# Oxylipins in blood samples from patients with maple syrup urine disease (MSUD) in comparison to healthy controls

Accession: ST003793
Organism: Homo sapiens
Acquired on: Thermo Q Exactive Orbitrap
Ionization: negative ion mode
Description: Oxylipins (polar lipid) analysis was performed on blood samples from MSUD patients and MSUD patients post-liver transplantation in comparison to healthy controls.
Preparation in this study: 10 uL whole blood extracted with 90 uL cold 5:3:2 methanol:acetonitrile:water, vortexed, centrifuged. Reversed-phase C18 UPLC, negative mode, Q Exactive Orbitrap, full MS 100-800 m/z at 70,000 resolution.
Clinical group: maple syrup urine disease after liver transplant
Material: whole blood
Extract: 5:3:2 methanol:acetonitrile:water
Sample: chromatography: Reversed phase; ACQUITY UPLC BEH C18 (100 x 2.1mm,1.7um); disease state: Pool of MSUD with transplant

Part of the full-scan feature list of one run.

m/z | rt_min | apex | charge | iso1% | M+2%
616.362 | 4.97 | 2.2e5 | 1 | 36 | -
588.254 | 4.97 | 2.1e5 | 1 | 24 | -
323.259 | 4.97 | 1.1e5 | - | - | -
582.236 | 4.97 | 9.9e4 | 1 | 28 | -
425.328 | 4.97 | 6.4e4 | - | - | -
353.270 | 4.97 | 5.6e4 | - | - | -
594.342 | 4.98 | 4.8e5 | 1 | 32 | -
281.248 | 4.98 | 1.4e5 | 1 | 22 | -
552.204 | 4.98 | 1.2e5 | 1 | 29 | -
113.070 | 4.98 | 1.1e5 | - | - | -
510.236 | 4.98 | 7.5e4 | - | - | -
669.297 | 4.98 | 7.0e4 | - | - | -
658.373 | 4.98 | 6.4e4 | 1 | 50 | -
556.318 | 4.99 | 4.6e5 | 1 | 35 | 29
506.325 | 4.99 | 4.3e5 | 1 | 25 | 6
618.308 | 4.99 | 1.0e5 | - | - | -
638.277 | 4.99 | 7.2e4 | - | - | -
666.363 | 4.99 | 6.3e4 | - | - | -
680.325 | 4.99 | 5.9e4 | - | - | -
620.322 | 4.99 | 5.5e4 | - | - | -
431.317 | 5.00 | 3.5e5 | 1 | 28 | -
702.322 | 5.00 | 8.8e4 | - | - | -
682.430 | 5.01 | 2.6e5 | 1 | 38 | -
517.390 | 5.01 | 2.1e5 | 1 | 37 | -
568.326 | 5.01 | 1.5e5 | - | - | -
662.368 | 5.01 | 8.0e4 | - | - | -
519.225 | 5.01 | 6.8e4 | 2 | 48 | -
610.373 | 5.01 | 2.0e5 | 1 | 37 | -
562.315 | 5.01 | 1.1e5 | - | - | -
275.202 | 5.01 | 1.1e5 | - | - | -
630.378 | 5.01 | 8.3e4 | 1 | 31 | -
299.202 | 5.01 | 7.7e4 | - | - | -
394.273 | 5.01 | 7.0e4 | - | - | -
407.281 | 5.01 | 5.9e4 | - | - | -
666.399 | 5.02 | 5.1e5 | 1 | 35 | -
480.311 | 5.02 | 1.7e5 | 1 | 30 | -
680.378 | 5.02 | 1.5e5 | 1 | 36 | -
646.373 | 5.02 | 1.0e5 | 1 | 37 | -
529.730 | 5.02 | 8.4e4 | - | - | -
483.252 | 5.02 | 7.6e4 | - | - | -
732.408 | 5.03 | 1.7e5 | 1 | 44 | -
485.212 | 5.03 | 2.7e5 | 2 | 47 | -
608.357 | 5.03 | 2.5e5 | 1 | 27 | -
564.331 | 5.03 | 1.8e5 | 1 | 34 | -
676.420 | 5.03 | 1.6e5 | 1 | 32 | -
526.233 | 5.03 | 9.1e4 | 2 | 56 | -
636.316 | 5.03 | 8.7e4 | - | - | -
518.250 | 5.03 | 7.1e4 | - | - | -
545.277 | 5.03 | 6.8e4 | 2 | 70 | -
506.234 | 5.04 | 2.3e5 | 2 | 53 | -
411.312 | 5.04 | 8.3e4 | - | - | -
639.279 | 5.04 | 8.2e4 | - | - | -
500.217 | 5.04 | 7.3e4 | 2 | 63 | -
479.336 | 5.05 | 1.5e5 | 1 | 35 | -
299.259 | 5.05 | 1.2e5 | - | - | -
618.378 | 5.05 | 1.6e5 | 1 | 39 | -
690.399 | 5.05 | 1.2e5 | - | - | -
594.306 | 5.05 | 8.2e4 | - | - | -
480.274 | 5.05 | 7.5e4 | - | - | -
499.209 | 5.05 | 6.2e4 | - | - | -
662.404 | 5.05 | 5.6e4 | - | - | -
596.297 | 5.06 | 3.9e5 | - | - | -
669.326 | 5.06 | 2.9e5 | 1 | 31 | -
483.369 | 5.06 | 2.1e5 | 1 | 33 | -
523.364 | 5.06 | 1.1e5 | 1 | 31 | -
491.212 | 5.06 | 9.2e4 | 2 | 46 | -
588.331 | 5.06 | 6.5e4 | - | - | -
653.302 | 5.06 | 6.2e4 | - | - | -
664.285 | 5.06 | 6.0e4 | - | - | -
626.285 | 5.06 | 5.7e4 | - | - | -
584.357 | 5.06 | 1.3e5 | 1 | 34 | -
281.248 | 5.07 | 2.4e5 | 1 | 23 | -
536.254 | 5.07 | 9.3e4 | - | - | -
592.274 | 5.07 | 9.3e4 | - | - | -
578.219 | 5.07 | 8.6e4 | - | - | -
608.253 | 5.07 | 8.5e4 | - | - | -
614.269 | 5.08 | 2.1e5 | 1 | 33 | -
505.227 | 5.08 | 1.8e5 | 2 | 51 | -
616.362 | 5.08 | 1.5e5 | 1 | 39 | -
578.311 | 5.08 | 1.5e5 | 1 | 34 | -
576.268 | 5.08 | 1.0e5 | - | - | -
521.348 | 5.08 | 8.7e4 | - | - | -
119.574 | 5.08 | 7.3e4 | - | - | -
514.724 | 5.08 | 7.2e4 | - | - | -
494.289 | 5.08 | 6.3e4 | - | - | -
672.388 | 5.08 | 1.1e5 | 1 | 41 | -
669.297 | 5.08 | 9.2e4 | 1 | 30 | -
594.378 | 5.09 | 1.7e5 | 1 | 33 | -
441.359 | 5.09 | 1.4e5 | 1 | 31 | -
457.354 | 5.09 | 1.3e5 | 1 | 29 | -
373.275 | 5.09 | 7.7e4 | - | - | -
491.230 | 5.09 | 7.6e4 | - | - | -
674.404 | 5.09 | 6.5e4 | - | - | -
592.326 | 5.09 | 4.1e5 | 1 | 34 | -
477.214 | 5.09 | 2.2e5 | 2 | 47 | -
596.358 | 5.09 | 1.1e5 | 1 | 40 | -
748.403 | 5.09 | 9.5e4 | 1 | 34 | -
698.427 | 5.09 | 9.2e4 | 1 | 39 | -
131.914 | 5.09 | 9.0e4 | - | - | -
740.472 | 5.09 | 8.1e4 | - | - | -
514.307 | 5.09 | 5.6e4 | - | - | -
564.346 | 5.10 | 4.3e5 | 1 | 35 | -
648.389 | 5.10 | 2.1e5 | 1 | 31 | -
257.212 | 5.10 | 1.8e5 | 1 | 23 | -
509.385 | 5.10 | 1.6e5 | 1 | 35 | -
295.228 | 5.10 | 1.3e5 | 1 | 24 | -
464.314 | 5.10 | 1.1e5 | 1 | 41 | -
362.237 | 5.10 | 8.8e4 | - | - | -
470.206 | 5.10 | 8.1e4 | 2 | 44 | -
646.335 | 5.10 | 7.5e4 | - | - | -
465.359 | 5.11 | 1.9e5 | 1 | 30 | -
795.275 | 5.11 | 6.5e4 | 1 | 44 | -
671.268 | 5.11 | 4.0e5 | 1 | 36 | 27
255.197 | 5.11 | 3.1e5 | 1 | 16 | -
789.339 | 5.11 | 2.0e5 | 1 | 41 | -
293.212 | 5.11 | 1.9e5 | 1 | 22 | -
519.406 | 5.11 | 9.3e4 | 1 | 37 | -
733.261 | 5.11 | 7.9e4 | - | - | -
431.317 | 5.12 | 1.2e5 | 1 | 31 | -
544.266 | 5.13 | 1.3e5 | 1 | 32 | -
520.305 | 5.13 | 1.1e5 | 1 | 32 | -
406.273 | 5.13 | 8.5e4 | - | - | -
644.357 | 5.13 | 5.8e4 | - | - | -
337.206 | 5.13 | 3.7e5 | 1 | 13 | -
477.322 | 5.13 | 2.1e5 | - | - | -
213.186 | 5.13 | 1.8e5 | - | - | -
512.235 | 5.13 | 1.7e5 | 2 | 46 | -
690.436 | 5.13 | 9.3e4 | - | - | -
496.305 | 5.13 | 8.5e4 | - | - | -
638.404 | 5.13 | 8.4e4 | - | - | -
602.347 | 5.14 | 2.4e5 | 1 | 33 | -
516.323 | 5.14 | 1.4e5 | 1 | 21 | 35
662.329 | 5.14 | 6.6e4 | - | - | -
594.340 | 5.15 | 2.9e5 | 1 | 32 | -
466.330 | 5.15 | 2.4e5 | 1 | 32 | -
485.385 | 5.15 | 1.5e5 | 1 | 31 | -
506.289 | 5.15 | 1.5e5 | 1 | 25 | -
624.389 | 5.15 | 1.1e5 | 1 | 36 | -
604.327 | 5.15 | 6.8e4 | - | - | -
466.294 | 5.16 | 3.0e5 | - | - | -
706.431 | 5.16 | 2.7e5 | 1 | 38 | -
483.273 | 5.16 | 1.5e5 | 1 | 25 | -
561.251 | 5.16 | 1.0e5 | 1 | 39 | -
426.230 | 5.16 | 8.7e4 | - | - | -
525.278 | 5.16 | 8.6e4 | 2 | 53 | -
251.202 | 5.16 | 8.5e4 | - | - | -
620.393 | 5.16 | 8.1e4 | - | - | -
392.289 | 5.16 | 5.6e4 | - | - | -
622.335 | 5.16 | 1.7e5 | 1 | 31 | -
697.357 | 5.16 | 1.2e5 | 1 | 37 | -
552.332 | 5.16 | 1.1e5 | 1 | 31 | -
407.187 | 5.16 | 6.4e4 | - | - | -
435.312 | 5.16 | 6.0e4 | - | - | -
480.273 | 5.17 | 4.2e5 | 1 | 25 | -
409.296 | 5.17 | 1.0e5 | 1 | 27 | -
544.318 | 5.17 | 6.3e4 | - | - | -
494.325 | 5.17 | 6.0e4 | - | - | -
328.232 | 5.17 | 5.9e4 | - | - | -
523.268 | 5.18 | 1.4e5 | 1 | 25 | -
534.320 | 5.18 | 4.7e5 | 1 | 31 | -
618.342 | 5.18 | 2.0e5 | 1 | 33 | -
550.352 | 5.18 | 1.6e5 | 1 | 30 | -
703.504 | 5.18 | 1.3e5 | 1 | 48 | -
592.362 | 5.19 | 4.2e5 | 1 | 33 | -
409.236 | 5.19 | 3.7e5 | - | - | -
604.362 | 5.19 | 3.4e5 | 1 | 33 | -
504.310 | 5.19 | 2.9e5 | 1 | 32 | -
762.418 | 5.19 | 1.7e5 | 1 | 38 | 19
535.401 | 5.19 | 8.3e4 | 1 | 45 | -
546.320 | 5.19 | 7.2e4 | 1 | 31 | -
494.289 | 5.20 | 3.3e5 | 1 | 28 | -
437.327 | 5.20 | 2.3e5 | 1 | 30 | -
712.442 | 5.20 | 1.6e5 | 1 | 35 | -
684.403 | 5.20 | 8.9e4 | 1 | 47 | 61
578.311 | 5.20 | 8.7e4 | - | - | -
342.265 | 5.20 | 7.7e4 | - | - | -
708.446 | 5.20 | 1.4e5 | 1 | 38 | 16
524.289 | 5.20 | 1.2e5 | - | - | -
307.195 | 5.21 | 1.9e5 | 1 | 18 | -
754.488 | 5.21 | 1.8e5 | 1 | 47 | -
620.321 | 5.21 | 1.6e5 | 1 | 34 | -
572.259 | 5.21 | 1.4e5 | 1 | 26 | -
628.362 | 5.21 | 1.2e5 | 1 | 35 | -
650.404 | 5.21 | 8.6e4 | 1 | 43 | -
548.336 | 5.21 | 7.0e4 | - | - | -
507.369 | 5.21 | 6.2e4 | - | - | -
566.241 | 5.21 | 5.7e4 | - | - | -
347.226 | 5.21 | 3.9e5 | 1 | 20 | -
492.345 | 5.21 | 9.7e4 | - | - | -
429.301 | 5.22 | 3.6e5 | 1 | 30 | -
381.232 | 5.22 | 1.6e5 | 1 | 24 | -
572.337 | 5.22 | 1.1e5 | 1 | 31 | -
542.339 | 5.22 | 7.4e4 | - | - | -
620.357 | 5.23 | 2.9e5 | 1 | 30 | -
692.451 | 5.23 | 9.6e4 | 1 | 34 | -
413.248 | 5.23 | 8.2e4 | - | - | -
526.251 | 5.23 | 6.6e4 | 2 | 57 | -
515.374 | 5.23 | 5.5e4 | - | - | -
532.305 | 5.23 | 8.0e4 | - | - | -
630.378 | 5.23 | 7.3e4 | 1 | 41 | -
283.228 | 5.23 | 5.8e4 | - | - | -
648.352 | 5.24 | 9.7e4 | 1 | 33 | -
417.301 | 5.24 | 7.9e4 | - | - | -
564.331 | 5.24 | 6.2e4 | - | - | -
560.336 | 5.25 | 2.7e5 | 1 | 30 | -
618.378 | 5.25 | 2.4e5 | 1 | 32 | -
449.327 | 5.25 | 2.2e5 | 1 | 33 | -
417.211 | 5.25 | 1.8e5 | 1 | 24 | -
548.300 | 5.25 | 1.3e5 | 1 | 29 | -
722.426 | 5.25 | 1.3e5 | 1 | 46 | -
580.362 | 5.25 | 1.1e5 | 1 | 33 | -
281.212 | 5.25 | 1.0e5 | - | - | -
735.530 | 5.25 | 8.9e4 | 1 | 56 | -
451.344 | 5.25 | 8.9e4 | 1 | 32 | -
536.336 | 5.25 | 6.6e4 | - | - | -
794.410 | 5.25 | 6.3e4 | 1 | 33 | -
766.379 | 5.25 | 5.9e4 | - | - | -
509.289 | 5.25 | 2.4e5 | - | - | -
556.305 | 5.25 | 1.5e5 | - | - | -
692.415 | 5.25 | 1.2e5 | 1 | 42 | -
425.258 | 5.25 | 9.2e4 | - | - | -
384.258 | 5.27 | 2.0e5 | - | - | -
239.059 | 5.27 | 9.9e4 | - | - | -
732.445 | 5.27 | 8.1e4 | 1 | 41 | -
415.264 | 5.27 | 4.4e5 | 1 | 24 | -
506.288 | 5.27 | 4.0e5 | 1 | 24 | -
720.446 | 5.27 | 1.9e5 | 1 | 35 | -
752.399 | 5.27 | 1.7e5 | 1 | 35 | -
780.430 | 5.27 | 5.9e4 | - | - | -
530.287 | 5.28 | 2.4e5 | 1 | 28 | -
722.462 | 5.28 | 1.3e5 | 1 | 41 | -
482.289 | 5.28 | 8.2e4 | - | - | -
477.225 | 5.28 | 7.7e4 | - | - | -
482.325 | 5.28 | 5.7e4 | - | - | -
297.244 | 5.29 | 2.9e5 | 1 | 19 | -
489.359 | 5.29 | 1.4e5 | 1 | 31 | -
393.302 | 5.29 | 1.2e5 | 1 | 27 | -
485.385 | 5.29 | 7.0e4 | - | - | -
507.273 | 5.29 | 2.9e5 | 1 | 26 | -
632.394 | 5.29 | 2.5e5 | 1 | 40 | -
520.304 | 5.29 | 2.0e5 | 1 | 30 | -
525.380 | 5.29 | 1.6e5 | 1 | 33 | -
299.259 | 5.29 | 9.1e4 | - | - | -
738.383 | 5.29 | 8.5e4 | 1 | 41 | -
508.305 | 5.29 | 7.7e4 | - | - | -
622.410 | 5.29 | 6.8e4 | - | - | -
674.366 | 5.29 | 6.2e4 | - | - | -
630.341 | 5.29 | 5.8e4 | - | - | -
724.369 | 5.29 | 5.6e4 | - | - | -
385.261 | 5.30 | 9.8e4 | - | - | -
666.436 | 5.30 | 7.2e4 | 1 | 41 | -
636.350 | 5.32 | 3.6e5 | 1 | 27 | -
510.284 | 5.32 | 3.0e5 | 1 | 28 | -
558.333 | 5.32 | 2.0e5 | 1 | 29 | -
508.340 | 5.32 | 1.5e5 | 1 | 35 | -
477.322 | 5.32 | 8.6e4 | - | - | -
381.338 | 5.32 | 8.3e4 | - | - | -
730.431 | 5.32 | 8.0e4 | - | - | -
734.425 | 5.32 | 5.5e4 | - | - | -
650.368 | 5.33 | 2.1e5 | 1 | 35 | -
511.401 | 5.33 | 1.8e5 | 1 | 37 | -
530.325 | 5.33 | 1.7e5 | 1 | 25 | -
462.270 | 5.33 | 1.3e5 | 1 | 25 | -
565.315 | 5.33 | 9.4e4 | - | - | -
712.368 | 5.33 | 8.5e4 | 1 | 30 | -
586.352 | 5.33 | 8.4e4 | 1 | 31 | -
776.400 | 5.33 | 6.7e4 | - | - | -
578.382 | 5.33 | 5.5e4 | - | - | -
717.519 | 5.33 | 4.5e5 | 1 | 45 | 10
634.373 | 5.33 | 1.3e5 | 1 | 33 | -
774.528 | 5.33 | 7.3e4 | 1 | 42 | -
636.389 | 5.34 | 4.2e5 | 1 | 36 | -
736.369 | 5.34 | 1.3e5 | 1 | 37 | -
622.373 | 5.35 | 1.3e5 | 1 | 37 | -
585.305 | 5.35 | 9.6e4 | - | - | -
610.373 | 5.36 | 2.4e5 | 1 | 35 | -
391.286 | 5.36 | 2.2e5 | - | - | -
485.268 | 5.36 | 1.1e5 | 1 | 31 | -
441.279 | 5.36 | 1.1e5 | - | - | -
589.371 | 5.36 | 9.1e4 | - | - | -
390.680 | 5.36 | 9.0e4 | 2 | 37 | -
644.394 | 5.36 | 7.3e4 | 1 | 40 | -
594.378 | 5.37 | 5.6e4 | - | - | -
450.299 | 5.38 | 3.7e5 | 1 | 25 | -
696.373 | 5.38 | 3.3e5 | 1 | 34 | -
588.368 | 5.38 | 2.6e5 | - | - | -
598.291 | 5.38 | 1.7e5 | 2 | 66 | -
750.384 | 5.38 | 1.4e5 | 1 | 40 | -
724.405 | 5.38 | 1.3e5 | 1 | 27 | -
782.368 | 5.38 | 1.0e5 | 1 | 40 | -
620.357 | 5.38 | 1.0e5 | 1 | 32 | -
652.383 | 5.38 | 9.9e4 | 1 | 49 | -
564.368 | 5.38 | 9.7e4 | 1 | 44 | -
431.317 | 5.38 | 9.0e4 | 1 | 30 | -
790.415 | 5.38 | 9.0e4 | 1 | 44 | -
606.287 | 5.38 | 5.5e4 | 2 | 48 | -
790.525 | 5.38 | 2.1e5 | 1 | 46 | -
682.358 | 5.38 | 1.4e5 | 1 | 30 | -
597.283 | 5.38 | 1.1e5 | 2 | 58 | -
732.374 | 5.38 | 9.7e4 | 1 | 37 | -
778.415 | 5.38 | 7.9e4 | 1 | 39 | -
746.462 | 5.38 | 6.6e4 | 1 | 46 | -
507.315 | 5.39 | 7.2e4 | - | - | -
535.304 | 5.40 | 1.6e5 | - | - | -
488.315 | 5.40 | 1.1e5 | 1 | 28 | -
404.696 | 5.40 | 6.7e4 | 2 | 49 | -
590.383 | 5.41 | 2.6e5 | 1 | 35 | -
680.342 | 5.41 | 2.6e5 | 1 | 36 | -
579.330 | 5.41 | 2.4e5 | 1 | 45 | 18
464.281 | 5.41 | 1.8e5 | 1 | 30 | -
746.389 | 5.41 | 1.5e5 | 1 | 42 | -
708.373 | 5.41 | 1.3e5 | 1 | 34 | -
642.379 | 5.41 | 1.1e5 | 1 | 29 | -
548.297 | 5.41 | 9.6e4 | - | - | -
530.325 | 5.41 | 9.4e4 | 1 | 35 | -
772.404 | 5.41 | 7.9e4 | - | - | -
684.409 | 5.41 | 6.7e4 | - | - | -
612.367 | 5.41 | 6.0e4 | - | - | -
764.508 | 5.42 | 4.5e5 | 1 | 47 | 12
604.362 | 5.42 | 2.1e5 | 1 | 37 | -
369.301 | 5.42 | 9.9e4 | - | - | -
760.404 | 5.42 | 8.7e4 | 1 | 41 | -
676.383 | 5.42 | 7.4e4 | 1 | 36 | -
360.193 | 5.42 | 6.8e4 | - | - | -
668.343 | 5.42 | 6.3e4 | - | - | -
540.368 | 5.42 | 6.1e4 | - | - | -
473.201 | 5.42 | 5.6e4 | - | - | -
335.244 | 5.42 | 2.4e5 | 1 | 21 | -
283.264 | 5.42 | 1.8e5 | 1 | 19 | -
351.221 | 5.42 | 9.8e4 | - | - | -
750.416 | 5.42 | 5.8e4 | - | - | -
750.566 | 5.42 | 5.8e4 | - | - | -
313.239 | 5.43 | 7.5e4 | - | - | -
620.328 | 5.43 | 1.6e5 | 1 | 30 | -
704.337 | 5.43 | 1.3e5 | 1 | 40 | -
769.377 | 5.43 | 1.1e5 | 1 | 44 | -
640.292 | 5.43 | 7.9e4 | - | - | -
285.244 | 5.43 | 7.9e4 | - | - | -
108.995 | 5.43 | 7.4e4 | - | - | -
142.092 | 5.43 | 6.7e4 | - | - | -
585.351 | 5.43 | 5.9e4 | - | - | -
372.258 | 5.43 | 5.7e4 | - | - | -
678.435 | 5.44 | 1.6e5 | 1 | 40 | 18
733.515 | 5.44 | 1.1e5 | 1 | 42 | -
650.332 | 5.44 | 9.4e4 | 1 | 33 | -
722.460 | 5.44 | 9.0e4 | 1 | 34 | -
656.394 | 5.44 | 7.8e4 | - | - | -
602.383 | 5.44 | 6.8e4 | 1 | 35 | -
575.358 | 5.44 | 6.1e4 | - | - | -
682.340 | 5.44 | 6.1e4 | - | - | -
453.359 | 5.45 | 6.8e4 | 1 | 32 | -
706.394 | 5.45 | 4.8e5 | 1 | 35 | -
664.347 | 5.45 | 4.8e5 | 1 | 33 | -
722.389 | 5.45 | 2.5e5 | 1 | 38 | -
511.401 | 5.45 | 2.5e5 | 1 | 35 | -
513.417 | 5.45 | 7.3e4 | - | - | -
353.216 | 5.45 | 6.5e4 | - | - | -
702.364 | 5.45 | 6.1e4 | - | - | -
433.333 | 5.46 | 1.2e5 | 1 | 34 | -
564.331 | 5.46 | 8.7e4 | - | - | -
754.385 | 5.46 | 7.8e4 | - | - | -
506.326 | 5.46 | 6.9e4 | - | - | -
437.268 | 5.47 | 7.4e4 | - | - | -
299.259 | 5.47 | 1.2e5 | - | - | -
704.379 | 5.48 | 3.8e5 | 1 | 34 | -
594.378 | 5.48 | 3.5e5 | 1 | 33 | -
522.320 | 5.48 | 2.5e5 | 1 | 31 | -
546.282 | 5.48 | 2.2e5 | 1 | 25 | -
753.382 | 5.48 | 1.8e5 | - | - | -
622.373 | 5.48 | 1.8e5 | 1 | 27 | -
720.374 | 5.48 | 1.6e5 | 1 | 45 | -
525.380 | 5.48 | 1.2e5 | 1 | 32 | -
716.379 | 5.48 | 9.9e4 | - | - | -
395.220 | 5.48 | 8.9e4 | - | - | -
725.346 | 5.48 | 8.5e4 | 1 | 45 | -
342.247 | 5.48 | 8.3e4 | - | - | -
762.492 | 5.48 | 7.9e4 | - | - | -
668.394 | 5.48 | 7.3e4 | - | - | -
748.404 | 5.48 | 6.6e4 | 1 | 49 | -
774.420 | 5.48 | 6.0e4 | - | - | -
664.419 | 5.48 | 5.8e4 | - | - | -
439.343 | 5.48 | 3.4e5 | 1 | 29 | -
660.314 | 5.48 | 1.2e5 | 1 | 31 | -
710.461 | 5.48 | 1.1e5 | 1 | 42 | -
517.390 | 5.48 | 9.7e4 | 1 | 44 | -
493.300 | 5.48 | 9.0e4 | - | - | -
670.356 | 5.48 | 5.5e4 | - | - | -
634.373 | 5.50 | 3.8e5 | 1 | 32 | -
652.347 | 5.50 | 2.9e5 | 1 | 34 | -
549.320 | 5.50 | 1.8e5 | - | - | -
710.389 | 5.50 | 1.7e5 | 1 | 32 | 27
618.378 | 5.50 | 1.4e5 | 1 | 43 | -
485.385 | 5.50 | 8.9e4 | - | - | -
321.211 | 5.50 | 3.8e5 | 1 | 19 | -
604.362 | 5.50 | 1.8e5 | - | - | -
784.477 | 5.50 | 1.7e5 | 1 | 45 | -
361.260 | 5.50 | 1.6e5 | 1 | 25 | -
690.363 | 5.50 | 1.2e5 | 1 | 38 | -
596.357 | 5.50 | 1.0e5 | 1 | 32 | -
676.347 | 5.50 | 8.9e4 | - | - | -
